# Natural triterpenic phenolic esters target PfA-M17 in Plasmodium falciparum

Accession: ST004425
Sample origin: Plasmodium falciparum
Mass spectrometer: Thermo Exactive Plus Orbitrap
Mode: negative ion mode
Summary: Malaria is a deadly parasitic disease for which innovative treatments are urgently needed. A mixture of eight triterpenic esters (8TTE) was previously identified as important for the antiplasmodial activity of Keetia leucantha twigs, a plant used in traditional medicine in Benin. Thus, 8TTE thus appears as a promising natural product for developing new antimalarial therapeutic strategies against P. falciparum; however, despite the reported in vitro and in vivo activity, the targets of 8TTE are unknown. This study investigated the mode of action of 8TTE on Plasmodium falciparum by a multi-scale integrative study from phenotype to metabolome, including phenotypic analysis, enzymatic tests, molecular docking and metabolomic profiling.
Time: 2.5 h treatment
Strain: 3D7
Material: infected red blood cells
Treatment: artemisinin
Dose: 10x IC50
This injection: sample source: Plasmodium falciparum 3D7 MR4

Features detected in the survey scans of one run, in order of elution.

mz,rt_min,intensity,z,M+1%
402.248,15.03,3.1e6,1,22
610.110,15.03,2.3e6,1,22
406.243,15.03,1.6e6,1,19
344.243,15.03,5.8e5,-,-
255.084,15.03,4.5e5,1,12
347.170,15.03,2.5e6,1,20
112.084,15.03,1.2e6,-,-
226.144,15.04,1.9e6,1,13
286.165,15.04,8.6e5,1,18
279.105,15.04,6.3e5,1,8
173.077,15.04,4.3e5,-,-
214.180,15.07,2.6e6,-,-
225.112,15.07,2.0e6,1,13
188.092,15.09,2.4e6,1,9
343.259,15.09,8.4e5,-,-
329.243,15.09,4.4e5,-,-
270.206,15.10,4.7e5,1,14
128.108,15.10,4.0e5,-,-
144.102,15.10,4.0e5,-,-
156.102,15.11,3.7e6,-,-
217.071,15.11,2.9e6,-,-
191.019,15.11,2.1e6,-,-
243.170,15.12,7.2e5,-,-
300.180,15.13,6.4e5,-,-
657.939,15.14,1.3e6,1,13
402.009,15.14,1.2e6,1,9
503.957,15.14,5.8e5,-,-
217.071,15.15,3.5e6,1,11
258.206,15.15,1.3e6,1,18
328.248,15.16,3.5e6,1,20
465.980,15.16,1.3e6,1,9
337.033,15.16,6.9e5,1,12
156.945,15.17,3.0e6,-,-
214.180,15.17,2.7e6,-,-
191.092,15.17,2.6e6,-,-
189.076,15.17,9.8e5,1,8
354.982,15.17,4.0e5,-,-
155.071,15.18,3.3e6,-,-
170.082,15.18,1.3e6,-,-
579.025,15.18,9.9e5,1,18
396.993,15.18,5.8e5,-,-
129.055,15.18,5.3e5,-,-
272.222,15.19,4.9e5,1,15
159.066,15.20,4.0e6,1,8
171.066,15.20,1.4e6,-,-
202.108,15.20,1.3e6,1,10
645.011,15.20,4.0e5,1,16
191.019,15.21,2.6e6,-,-
256.227,15.21,7.5e5,1,17
169.086,15.21,6.5e5,1,12
353.028,15.21,4.6e5,1,11
462.896,15.22,5.6e5,-,-
747.933,15.22,4.0e5,-,-
247.118,15.24,4.7e5,1,18
552.891,15.25,1.2e6,1,6
616.877,15.25,4.5e5,-,-
290.947,15.26,1.8e6,1,4
184.985,15.26,1.6e6,1,5
732.117,15.26,1.5e6,1,21
241.318,15.26,1.4e6,-,-
796.867,15.26,1.3e6,1,13
302.232,15.26,9.0e5,1,19
246.940,15.26,5.5e5,-,-
264.338,15.26,5.2e5,-,-
157.105,15.26,4.8e5,-,-
706.872,15.27,1.8e6,1,9
203.092,15.27,8.5e5,1,12
289.950,15.27,4.2e5,-,-
142.123,15.27,9.9e5,1,9
287.196,15.27,6.6e5,1,21
142.087,15.27,4.7e5,-,-
286.933,15.28,2.2e6,-,-
200.128,15.29,7.2e5,1,11
284.222,15.31,3.7e6,1,18
162.982,15.31,7.6e5,-,-
172.097,15.32,1.4e6,1,9
300.217,15.32,1.0e6,1,18
388.943,15.32,6.4e5,-,-
186.084,15.32,5.7e5,-,-
372.238,15.32,4.9e5,1,22
250.120,15.32,4.0e5,1,14
358.222,15.32,3.9e5,1,20
191.092,15.33,2.4e6,-,-
141.091,15.33,7.8e5,1,10
442.015,15.34,2.3e6,1,10
748.917,15.34,4.7e5,1,18
697.944,15.35,4.9e5,1,14
260.487,15.35,4.7e5,-,-
137.060,15.36,4.0e5,-,-
402.993,15.37,4.4e6,1,10
274.165,15.37,3.3e6,1,15
658.923,15.37,1.8e6,1,11
240.976,15.37,1.2e6,-,-
504.941,15.37,9.6e5,-,-
314.196,15.37,4.0e5,1,19
244.154,15.38,4.3e6,1,14
400.943,15.38,1.4e6,1,5
141.016,15.38,1.1e6,1,6
303.191,15.40,2.5e6,1,15
279.147,15.40,4.0e5,1,15
